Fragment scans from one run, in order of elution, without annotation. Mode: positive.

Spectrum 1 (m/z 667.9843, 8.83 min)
strong (>30%): 117.0912 175.1345 233.1760 313.2024 325.2075 365.1338 389.2527 447.2982 505.3335 621.4204 665.4499 665.4948
medium (5-30%): 87.0462 186.1246 233.0776 283.2632 331.2074 371.2415 390.2542 503.3178 563.3782 666.4597

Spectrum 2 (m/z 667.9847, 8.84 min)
strong (>30%): 117.0912 157.1037 157.1264 175.1335 186.1243 233.1747 331.2104 365.1420 389.2544 447.2958 505.3401 563.3793 621.4196 665.4937
medium (5-30%): 115.0758 244.1645 325.1997 407.2040 448.3011 506.3407 665.4242 666.4612

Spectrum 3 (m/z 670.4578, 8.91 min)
strong (>30%): 670.4592
medium (5-30%): 459.3222 667.5192
weak (<5%): 95.0866 115.0768 117.0922 169.0147 215.0191 319.1348 325.2054 365.1376 387.2402 389.2627 407.2090 447.2963 563.3720 667.3882 667.4815 668.4780 668.5244

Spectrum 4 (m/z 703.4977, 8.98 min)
strong (>30%): 699.9788 703.4979
medium (5-30%): 184.0733 365.1355 700.4832 700.9848 701.5018
weak (<5%): 115.0765 117.0907 133.0844 157.1188 175.1306 185.0775 282.2846 311.2923 312.2986 313.2997 337.1045 349.1812 366.1406 699.4795 701.3765

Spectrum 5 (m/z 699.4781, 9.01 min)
strong (>30%): 699.4782
medium (5-30%): 184.0732 311.2940
weak (<5%): 115.0752 117.0907 133.0858 157.1018 175.1324 186.1244 215.1444 233.1739 291.2161 312.2986 371.2369 389.2511 447.2941 505.3319 563.3768 564.3830 621.4169 679.4639 697.4638

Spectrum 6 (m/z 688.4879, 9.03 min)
strong (>30%): 117.0913 157.1058 175.1324 233.1754 313.1988 389.2504 447.2943 505.3379 563.3779 621.4140 679.4635
medium (5-30%): 99.0812 115.0746 157.1215 186.1236 255.1547 331.2089 448.2964 506.3401 564.3795 685.4855 686.4533

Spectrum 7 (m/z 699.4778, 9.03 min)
strong (>30%): 699.4775
weak (<5%): 115.0748 117.0916 157.1041 157.1225 175.1321 184.0738 186.1237 233.1710 311.2971 313.1985 331.2094 371.2385 389.2513 447.2933 448.2991 505.3334 506.3430 563.3777 621.4183 679.4615 697.4756

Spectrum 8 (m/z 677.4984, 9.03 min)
strong (>30%): 337.1039 365.1360
medium (5-30%): 87.0450 108.0854 117.0916 157.1209 175.1331 338.1093 366.1393
weak (<5%): 99.0804 101.0958 115.0764 118.0949 137.1079 166.1278 233.1708 243.1013 291.2168 339.1098 367.1432 674.4205 675.4433

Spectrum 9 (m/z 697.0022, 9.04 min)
strong (>30%): 117.0903 157.1028 175.1312 186.1260 233.1736 313.1964 389.2501 447.2930 505.3330 563.3740 621.4228 679.4539 693.4551 694.4564 695.4651
medium (5-30%): 99.0813 115.0744 311.2928 331.2082 390.2553 506.3324 564.3793

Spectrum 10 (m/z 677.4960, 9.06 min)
strong (>30%): 337.1047 365.1353
medium (5-30%): 87.0449 99.0809 108.0862 117.0909 175.1314 337.3103 338.1087 366.1386
weak (<5%): 115.0756 133.0867 137.1082 157.1214 166.1292 176.1373 233.1745 243.0986 338.3131 367.1479 674.4624 675.4518

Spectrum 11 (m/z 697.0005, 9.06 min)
strong (>30%): 115.0749 117.0905 157.1059 157.1189 175.1325 313.1960 331.2044 389.2495 447.2921 505.3374 563.3732 621.4168 679.4573 693.4564 694.4586
medium (5-30%): 81.0313 99.0799 186.1240 233.1752 337.1026 371.2405 695.4559

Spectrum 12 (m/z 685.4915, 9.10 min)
strong (>30%): 115.0761 685.4866
medium (5-30%): 81.0334 99.0808 108.0864 117.0916 175.1336 233.1752 321.0629 329.1906 331.2150 387.2368 389.2494 445.2834 447.2967 503.3210 505.3365 561.3572 563.3770 621.4229 679.4543 683.4244

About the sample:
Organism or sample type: Homo sapiens
MS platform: maXis
Study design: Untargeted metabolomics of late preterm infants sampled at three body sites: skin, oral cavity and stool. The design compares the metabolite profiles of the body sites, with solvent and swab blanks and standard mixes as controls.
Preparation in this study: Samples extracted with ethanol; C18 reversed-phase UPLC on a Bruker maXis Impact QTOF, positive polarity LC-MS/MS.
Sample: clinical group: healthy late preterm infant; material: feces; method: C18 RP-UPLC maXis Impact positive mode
